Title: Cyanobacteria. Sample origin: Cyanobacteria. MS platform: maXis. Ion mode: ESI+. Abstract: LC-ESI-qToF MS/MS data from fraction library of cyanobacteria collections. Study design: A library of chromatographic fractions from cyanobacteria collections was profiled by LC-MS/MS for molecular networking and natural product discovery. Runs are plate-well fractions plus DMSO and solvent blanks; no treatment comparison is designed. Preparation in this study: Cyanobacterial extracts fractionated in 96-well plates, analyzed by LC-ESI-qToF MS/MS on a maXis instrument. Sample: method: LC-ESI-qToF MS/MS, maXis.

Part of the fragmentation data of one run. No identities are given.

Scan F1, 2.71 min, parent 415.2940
mz;Int.
219.100;999
220.101;147
237.109;134
221.072;125
306.043;102
413.276;99
225.051;90
219.073;84
221.108;80
220.061;75
254.115;75
260.129;69
338.114;68
259.010;66
194.126;65
221.140;63
295.214;63
238.119;62
276.078;62
124.988;60
227.064;60
232.217;60
261.086;60
153.049;57
264.133;57
360.816;57
145.017;56
339.987;56

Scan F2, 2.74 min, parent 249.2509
mz;Int.
140.141;999
230.103;986
130.014;866
230.964;866
170.130;799
247.103;773
128.106;759
160.894;733
233.063;719
233.158;719
123.119;706
188.057;706
116.964;693
179.098;693
198.074;693
240.085;693
153.094;653
165.088;653
169.118;653
138.051;639
241.069;639
95.073;626
208.123;613
238.122;613
101.003;599
191.000;599
213.037;599
137.056;586

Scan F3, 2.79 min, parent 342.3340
mz;Int.
263.123;999
340.243;719
241.216;609
123.119;390
140.146;315
264.978;310
197.126;290
161.063;285
239.044;285
260.126;255
183.100;245
145.106;240
221.075;240
264.125;235
311.111;235
225.156;230
340.179;230
183.036;225
339.224;225
179.103;220
213.124;220
277.154;220
323.217;220
133.084;215
252.990;215
300.782;215
133.105;210
185.112;210

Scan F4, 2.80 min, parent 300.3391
mz;Int.
219.098;999
220.100;933
162.970;817
140.142;685
298.132;452
99.039;423
111.117;416
219.926;394
123.122;379
240.094;372
261.189;372
263.196;372
168.961;357
121.064;350
149.061;350
222.090;350
291.764;350
240.069;343
298.240;343
203.178;335
215.145;335
264.230;335
200.050;328
237.110;328
196.085;321
254.143;321
264.738;314
265.098;306

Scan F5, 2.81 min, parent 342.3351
mz;Int.
241.204;999
242.208;441
123.118;194
340.246;113
140.144;79
225.047;57
203.130;55
280.840;55
263.135;53
304.128;53
268.103;52
300.778;52
123.043;51
133.107;51
206.939;51
303.123;49
138.137;48
255.227;48
293.961;48
258.731;47
316.334;47
254.208;46
281.070;46
340.190;46
194.012;45
259.956;45
185.115;44
219.053;44

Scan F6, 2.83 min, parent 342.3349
mz;Int.
340.248;999
242.206;826
241.204;712
263.125;365
299.086;306
188.069;274
133.097;251
317.092;251
327.201;251
265.114;246
326.235;246
159.155;233
246.906;224
276.042;224
309.310;224
241.140;214
267.130;214
320.047;214
125.057;210
230.139;205
267.152;205
296.037;205
109.067;201
283.088;201
97.074;196
197.126;196
266.886;196
303.114;196

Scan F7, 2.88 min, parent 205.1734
mz;Int.
178.120;999
162.968;55
179.123;54
180.982;42
187.076;36
196.126;36
202.950;34
181.078;33
163.138;32
131.085;30

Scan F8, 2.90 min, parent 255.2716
mz;Int.
123.117;999
140.143;712
124.118;316
239.176;259
167.137;236
183.069;220
178.943;217
247.106;214
193.131;204
131.087;195
183.150;185
134.956;182
143.071;182
201.133;179
212.004;176
229.099;176
185.157;172
212.988;172
226.082;172
218.085;166
253.107;166
235.133;163
97.027;160
253.136;156
149.132;153
229.066;153
235.177;153
141.149;150

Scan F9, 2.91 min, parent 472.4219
mz;Int.
342.262;999
205.128;705
123.114;682
454.303;602
139.109;571
169.023;468
275.084;468
168.072;460
173.090;444
267.188;436
393.160;436
158.100;428
404.945;428
196.021;420
233.134;420
255.216;412
268.106;412
453.161;412
183.038;404
211.122;404
329.177;404
408.175;404
343.160;396
287.123;380
289.102;380
191.126;372
193.090;372
210.989;372

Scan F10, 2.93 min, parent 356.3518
mz;Int.
173.080;999
339.903;793
337.138;756
354.125;718
353.927;607
224.115;532
147.083;523
211.087;513
262.728;513
313.125;513
135.040;495
301.766;495
136.991;485
140.144;476
265.046;476
141.067;467
180.038;467
215.168;467
109.106;457
121.102;457
230.061;457
319.218;457
189.129;448
292.982;448
165.057;439
270.081;439
315.090;439
282.152;430

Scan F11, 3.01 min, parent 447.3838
mz;Int.
317.163;999
445.183;905
233.119;581
251.142;538
261.154;529
272.900;495
107.050;461
415.211;461
111.113;452
189.099;452
444.196;444
239.133;435
262.155;435
173.135;427
247.134;427
145.098;418
244.150;418
249.037;418
280.167;418
154.080;410
265.143;410
281.998;410
386.208;410
137.060;401
132.087;393
179.103;393
227.151;393
310.112;393

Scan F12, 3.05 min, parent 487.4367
mz;Int.
439.203;999
170.020;611
140.142;601
413.223;591
107.085;571
485.236;571
297.147;561
354.138;561
269.042;550
297.107;550
181.086;540
274.124;520
294.149;520
373.177;520
191.074;510
163.011;500
227.097;500
403.213;500
147.078;489
303.178;489
208.074;479
216.062;479
286.139;479
235.137;469
402.650;459
167.070;448
219.103;448
291.119;448

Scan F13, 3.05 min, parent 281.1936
mz;Int.
205.130;999
279.158;704
162.974;683
161.103;604
120.066;417
221.069;410
124.915;395
190.121;395
241.212;374
123.116;366
245.155;366
135.007;359
177.063;359
165.052;352
197.078;352
178.089;345
187.093;345
191.089;345
210.065;345
177.023;338
256.085;338
122.104;323
149.061;323
219.101;323
172.133;316
179.110;316
223.094;316
229.062;316

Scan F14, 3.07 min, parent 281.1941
mz;Int.
279.159;999
205.132;906
145.106;555
189.085;493
162.980;432
182.098;426
156.961;382
169.017;382
139.114;376
167.142;364
200.185;358
225.113;358
151.078;352
185.962;345
249.110;333
107.041;327
219.100;327
151.054;315
220.106;315
223.092;315
223.144;315
248.079;315
250.122;315
263.120;315
134.982;302
160.085;302
189.123;302
121.099;296

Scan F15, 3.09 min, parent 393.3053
mz;Int.
391.210;999
246.126;332
199.114;302
375.215;285
189.087;282
331.194;282
317.166;275
339.157;269
163.117;259
151.076;255
357.170;242
305.138;239
357.205;222
373.204;222
296.124;216
207.039;209
174.106;206
208.059;202
167.034;196
131.083;189
374.131;179
226.162;172
253.148;172
281.135;172
303.056;172
376.100;172
183.116;169
197.142;169

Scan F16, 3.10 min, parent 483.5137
mz;Int.
140.143;999
481.412;485
202.143;449
304.128;449
269.117;414
481.246;414
123.111;385
219.073;385
328.906;378
406.131;378
210.983;364
237.033;364
480.814;364
136.140;357
350.013;357
395.222;357
425.172;350
185.122;343
233.167;343
261.147;343
291.108;343
326.676;343
410.993;343
203.109;335
257.133;335
265.143;335
289.146;335
415.224;335

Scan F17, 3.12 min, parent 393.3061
mz;Int.
305.136;999
391.212;920
246.121;598
375.214;576
187.108;413
145.098;393
357.205;377
357.169;374
205.085;365
237.074;290
373.168;278
200.124;275
299.199;275
287.123;269
263.122;257
199.114;253
275.125;253
306.136;245
281.129;241
220.074;229
199.147;220
315.189;208
163.074;205
386.888;205
168.826;202
309.094;202
191.065;193
301.200;187

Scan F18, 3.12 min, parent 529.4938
mz;Int.
342.267;999
141.147;793
140.144;726
482.385;677
277.147;553
335.208;520
213.127;512
147.073;471
188.123;454
234.152;438
244.092;438
254.177;438
311.110;429
453.232;429
498.484;429
105.074;413
243.932;413
399.203;413
526.816;413
143.047;405
199.133;405
245.117;396
379.216;396
387.197;396
499.877;396
205.190;388
460.966;388
482.272;388

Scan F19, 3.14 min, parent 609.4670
mz;Int.
511.375;999
529.385;422
512.376;317
123.116;256
342.262;226
464.373;185
140.142;164
343.268;150
530.391;139
513.381;83
531.395;81
482.393;75
445.160;45
221.145;43
237.078;41
321.211;40
211.115;40
107.050;37
287.097;37
371.136;36
465.376;36
359.222;35
595.335;35
328.242;34
295.059;33
335.163;33
348.161;33
374.176;33

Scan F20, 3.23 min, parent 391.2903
mz;Int.
303.121;999
262.118;945
305.138;536
389.195;523
373.200;430
191.067;254
343.151;248
287.163;242
374.203;223
273.106;203
371.185;199
291.125;196
293.153;184
147.118;176
149.022;176
165.054;172
304.121;167
306.143;167
297.141;157
313.172;155
339.152;155
375.211;155
249.127;151
245.151;145
261.109;145
247.134;143
152.044;141
264.125;132

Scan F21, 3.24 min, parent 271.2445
mz;Int.
145.103;999
141.073;688
183.071;610
269.176;610
191.148;566
230.090;555
249.931;555
255.218;555
185.135;533
189.134;522
235.134;511
130.077;500
198.098;500
225.068;500
235.817;500
108.090;488
139.083;488
209.136;488
251.071;488
215.108;477
239.111;477
260.134;477
269.096;477
201.157;466
121.068;455
154.938;455
158.966;455
163.150;455

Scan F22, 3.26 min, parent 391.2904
mz;Int.
303.121;999
149.024;313
262.118;306
304.126;273
287.159;211
305.138;203
229.113;172
374.208;170
165.052;163
389.198;154
315.156;148
183.064;141
373.195;130
357.188;128
281.025;114
133.062;112
205.118;112
132.089;106
177.054;104
202.089;104
250.158;104
279.127;104
297.183;104
343.173;104
211.037;103
285.133;99
296.263;97
376.230;97

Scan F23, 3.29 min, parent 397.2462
mz;Int.
395.236;999
319.176;844
361.229;822
189.081;800
317.249;733
377.214;733
207.049;721
370.232;711
235.154;677
247.101;655
297.108;644
194.105;622
359.228;622
137.135;611
155.091;611
269.118;588
261.076;577
261.180;577
282.126;577
159.116;566
211.106;566
305.122;555
165.054;544
66.084;533
262.926;533
316.310;533
124.874;522
150.065;522

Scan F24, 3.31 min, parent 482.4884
mz;Int.
342.263;999
140.143;272
343.267;164
183.071;146
405.226;105
123.119;100
275.104;100
150.089;98
268.749;96
395.132;93
310.179;91
442.244;91
480.320;89
169.062;87
127.035;85
432.237;85
173.057;84
479.230;84
120.073;82
371.158;82
398.116;82
187.988;80
193.052;80
259.132;80
289.116;80
451.239;80
480.234;80
211.102;78

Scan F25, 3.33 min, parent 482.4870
mz;Int.
342.265;999
343.265;109
339.100;88
209.071;84
140.141;70
202.082;55
258.151;52
133.064;51
163.118;49
242.183;48
127.076;46
279.097;46
361.167;46
123.120;45
202.997;45
169.080;45
227.109;45
407.210;45
421.164;45
461.279;45
212.164;44
376.679;43
479.945;43
247.110;42
280.085;42
327.130;41
349.216;41
141.150;40

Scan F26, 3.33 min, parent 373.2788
mz;Int.
339.158;999
293.154;787
259.131;753
143.086;595
371.190;527
312.174;520
267.172;500
357.165;500
149.098;492
355.165;417
209.132;411
311.165;411
184.120;404
225.186;404
199.071;397
277.220;397
353.210;390
371.267;390
295.167;383
175.026;376
226.135;369
229.105;369
321.141;369
371.236;369
129.070;349
230.115;349
295.128;349
335.901;349

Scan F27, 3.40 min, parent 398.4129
mz;Int.
185.113;999
169.016;937
143.083;921
140.146;890
199.061;859
289.199;843
365.183;843
383.218;843
153.139;827
159.020;827
260.119;827
109.103;796
125.059;796
248.096;796
274.121;796
129.071;780
223.103;780
154.130;765
304.114;765
396.782;765
105.067;749
171.141;749
213.151;734
327.029;734
123.112;718
139.075;718
210.264;718
263.129;718

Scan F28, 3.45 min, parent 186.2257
mz;Int.
116.107;999
169.080;333
165.027;316
173.085;294
163.072;289
134.096;277
141.015;277
154.978;277
184.169;277
117.948;266
97.990;261
143.085;261
98.962;250
91.997;244
99.067;244
117.023;239
145.123;233
167.140;233
163.154;227
121.098;222
147.008;222
170.078;216
138.065;205
143.994;205

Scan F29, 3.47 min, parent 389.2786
mz;Int.
301.105;999
302.108;279
371.183;144
303.120;123
387.173;83
149.025;81
260.106;69
117.031;68
234.122;56
232.068;54
277.076;54
204.069;52
167.034;48
151.079;45
277.107;43
302.167;41
161.101;40
155.092;39
343.224;37
131.090;36
268.261;36
97.102;35
261.986;34
304.128;34
146.066;33
221.148;33
330.175;33
129.070;33

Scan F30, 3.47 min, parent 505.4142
mz;Int.
140.145;999
503.365;829
123.116;801
424.315;725
503.315;650
369.135;575
458.305;565
128.061;537
429.171;509
368.278;500
422.309;500
235.057;490
502.320;490
324.263;471
105.064;462
243.105;462
485.819;462
217.127;452
227.013;452
369.288;452
156.102;443
203.128;443
221.050;443
382.150;443
124.111;424
359.979;424
315.127;415
457.228;415

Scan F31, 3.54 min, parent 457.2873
mz;Int.
219.062;999
455.302;221
261.111;191
413.955;170
120.996;160
265.098;157
187.034;152
211.099;152
364.183;152
313.143;149
299.130;147
426.259;144
444.999;144
395.253;139
129.067;131
133.062;131
355.889;131
235.110;129
113.059;126
260.107;126
379.223;126
163.124;124
281.136;118
426.205;118
121.099;116
149.094;116
175.079;116
235.059;116

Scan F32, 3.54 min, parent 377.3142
mz;Int.
375.215;999
357.199;430
299.213;383
95.082;354
343.244;325
150.065;319
169.071;314
297.063;314
261.083;308
315.202;308
358.159;308
244.175;296
319.146;296
361.242;290
161.094;285
189.133;285
201.080;285
131.087;279
229.129;279
326.191;279
357.162;279
361.125;279
172.046;273
183.002;267
191.070;267
204.099;267
322.211;267
339.146;267

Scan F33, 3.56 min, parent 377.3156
mz;Int.
375.214;999
129.074;245
375.176;195
359.218;175
287.121;173
357.199;166
115.037;151
135.083;149
161.042;147
105.072;144
175.079;144
237.070;139
179.951;137
203.099;137
165.059;134
292.938;134
95.084;127
189.171;127
263.274;127
193.008;125
95.013;122
148.046;122
267.176;122
297.175;120
235.098;118
214.096;115
232.100;115
277.250;115

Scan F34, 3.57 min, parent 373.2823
mz;Int.
287.123;999
371.176;748
245.112;496
220.133;469
125.059;421
107.084;394
276.204;340
284.086;340
353.258;340
275.193;319
291.197;319
358.182;313
371.752;313
244.063;306
121.119;299
173.094;299
192.039;299
245.149;299
247.157;299
123.044;292
145.061;292
197.129;292
211.036;292
295.200;292
305.177;292
332.136;292
351.197;292
353.191;286

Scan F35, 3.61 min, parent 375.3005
mz;Int.
287.125;999
373.198;936
295.167;472
306.136;451
355.189;436
151.014;408
185.095;408
202.048;394
218.091;394
282.208;394
165.076;380
201.096;380
339.193;380
213.168;373
341.222;373
210.068;366
228.106;366
230.124;366
290.874;366
356.872;366
135.085;352
197.098;352
149.062;345
149.132;345
269.149;345
352.136;345
138.101;338
214.912;338

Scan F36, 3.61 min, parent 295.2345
mz;Int.
293.245;999
160.096;929
160.132;741
174.137;694
109.104;682
153.053;682
293.136;658
257.154;647
293.207;647
121.120;635
276.177;635
261.153;600
125.092;576
203.144;576
93.071;564
114.023;564
170.122;564
249.203;564
111.078;541
226.953;541
235.127;541
266.226;541
251.195;529
153.085;517
293.181;517
133.099;506
171.105;506
180.146;506

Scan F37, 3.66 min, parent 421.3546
mz;Int.
419.238;999
177.087;885
292.165;866
167.068;645
138.064;444
309.166;426
293.163;383
404.259;344
321.167;333
248.175;322
341.214;319
403.248;312
236.157;301
245.119;294
276.128;244
231.102;240
275.167;226
291.159;226
405.257;215
177.055;211
165.088;208
251.130;208
221.087;201
259.169;201
316.173;201
163.077;197
188.020;197
274.173;197

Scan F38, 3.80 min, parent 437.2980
mz;Int.
435.237;999
239.162;455
357.207;405
347.143;399
348.152;312
135.086;306
219.130;251
261.125;244
419.245;241
275.131;238
303.156;235
397.162;232
173.100;229
318.173;223
195.096;220
435.279;220
223.092;216
220.148;207
306.144;204
357.241;204
179.064;201
161.098;176
135.056;173
222.085;173
391.204;173
309.143;167
337.174;167
221.935;164

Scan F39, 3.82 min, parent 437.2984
mz;Int.
435.234;999
391.212;507
347.145;359
222.085;280
173.095;252
357.204;236
435.283;208
277.115;180
417.232;180
371.146;170
412.207;167
247.094;164
139.041;161
149.094;161
254.033;161
239.054;151
284.104;151
306.152;151
331.850;151
238.955;148
250.116;148
303.157;148
273.003;145
304.166;145
137.038;142
213.085;142
300.058;142
337.894;142

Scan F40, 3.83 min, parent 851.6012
mz;Int.
437.195;999
438.197;274
439.180;146
457.184;95
435.227;93
440.174;61
421.204;53
435.086;50
455.151;49
730.996;49
438.252;48
334.017;46
297.197;42
383.202;42
416.468;42
427.158;42
454.181;42
404.143;40
372.273;40
239.858;39
509.305;39
202.100;38
354.209;38
612.717;38
666.000;38
373.161;37
233.108;36
417.202;36

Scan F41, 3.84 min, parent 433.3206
mz;Int.
135.081;999
415.209;943
347.146;888
281.138;866
143.087;777
417.228;777
321.133;688
178.067;677
222.095;666
224.062;666
139.004;644
179.001;621
162.062;599
250.988;599
269.101;599
137.066;588
250.128;588
193.089;577
238.110;577
221.082;566
226.959;566
337.105;566
311.146;555
132.048;544
369.169;544
397.172;544
136.087;533
151.071;533

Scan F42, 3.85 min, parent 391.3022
mz;Int.
191.068;999
245.115;604
247.131;385
303.116;266
389.200;199
357.210;185
339.156;169
150.067;160
262.113;155
389.239;153
149.021;144
192.071;128
302.108;128
180.071;126
189.108;117
148.069;115
355.186;110
357.168;108
152.110;106
166.060;106
119.091;102
277.141;102
199.114;101
207.062;99
215.120;99
286.150;99
311.178;99
179.131;97

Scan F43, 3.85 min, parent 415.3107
mz;Int.
119.085;999
281.138;156
285.144;145
213.051;140
135.082;135
194.088;133
120.089;132
399.216;125
413.266;115
149.063;110
177.171;110
218.092;110
331.146;108
205.095;105
237.120;103
333.151;102
205.064;100
165.131;98
107.049;93
329.135;93
367.170;93
120.001;92
133.086;90
151.076;90
172.091;90
227.120;90
319.221;87
401.221;87

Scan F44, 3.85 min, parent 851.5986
mz;Int.
437.193;999
438.196;334
439.171;120
435.234;81
347.144;62
441.189;61
436.235;59
258.150;52
746.756;49
201.128;47
490.960;47
158.994;46
128.957;42
229.118;42
440.181;42
453.165;42
453.217;42
361.008;41
433.216;40
667.069;40
617.360;39
167.067;38
346.037;38
417.236;37
354.977;36
459.202;36
570.950;36
192.037;36

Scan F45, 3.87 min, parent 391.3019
mz;Int.
191.069;999
247.130;400
245.115;318
339.162;140
321.145;102
303.121;100
166.059;86
135.079;86
135.043;82
179.069;82
244.105;82
192.072;78
357.192;74
232.123;74
350.065;73
118.035;71
167.087;64
189.088;62
389.197;61
373.195;58
189.164;58
117.063;56
262.116;55
165.053;54
207.062;53
150.067;52
291.126;52
231.062;51

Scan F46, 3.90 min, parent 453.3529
mz;Int.
239.162;999
223.105;149
451.218;106
451.266;106
415.953;91
188.983;85
155.003;84
428.472;81
150.066;77
190.911;77
373.208;77
145.087;75
327.091;75
167.065;74
240.163;74
147.112;72
227.147;72
356.122;72
364.214;72
212.116;71
173.082;69
224.116;69
189.090;68
434.270;68
151.072;67
261.152;65
433.217;65
164.151;64

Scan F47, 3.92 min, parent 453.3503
mz;Int.
239.163;999
240.167;127
451.275;57
214.036;52
311.192;52
167.073;51
335.107;48
365.152;48
219.034;47
239.027;46
122.856;44
233.075;41
300.196;41
367.182;41
451.470;41
208.759;40
183.119;39
189.093;39
255.084;39
365.206;38
237.145;37
381.697;37
411.235;37
245.107;37
282.119;37
195.057;36
293.123;36
349.273;36

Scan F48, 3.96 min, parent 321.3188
mz;Int.
303.233;999
219.174;254
285.222;174
304.240;153
319.221;152
151.146;105
191.180;104
119.085;97
149.134;91
153.128;72
133.101;70
131.085;68
187.149;68
201.164;67
187.108;63
159.114;62
173.133;61
125.060;58
135.081;57
161.130;56
301.215;54
189.161;52
266.269;51
291.140;51
105.068;50
157.102;50
205.200;49
235.023;48

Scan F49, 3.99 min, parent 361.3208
mz;Int.
343.224;999
359.217;240
344.224;225
303.235;200
145.099;91
285.220;77
220.202;69
345.232;63
219.140;60
182.105;55
183.118;55
163.077;54
133.067;53
226.967;52
145.019;50
249.107;49
183.035;48
191.178;48
247.167;47
299.169;47
129.106;46
181.131;46
346.237;46
133.100;45
168.085;45
267.226;45
167.090;44
177.026;44

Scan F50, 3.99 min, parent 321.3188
mz;Int.
303.233;999
219.174;295
304.235;217
285.219;215
191.178;159
131.086;154
149.131;129
135.081;126
267.211;113
121.066;109
105.068;107
175.147;100
207.135;100
268.210;93
145.101;88
221.147;88
171.116;87
121.101;84
151.149;81
247.165;77
109.098;76
207.177;74
243.209;74
301.213;71
125.060;69
183.118;67
219.140;67
119.086;65

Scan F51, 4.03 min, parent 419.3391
mz;Int.
343.224;999
219.063;491
290.151;473
262.151;447
333.165;407
417.152;376
303.237;367
179.105;349
187.074;345
417.227;345
339.900;332
285.138;323
250.168;283
397.099;265
204.111;261
127.156;256
342.219;248
220.107;239
258.991;234
277.211;234
329.203;230
375.221;230
255.094;226
280.138;226
401.246;221
191.142;217
285.236;217
373.200;217
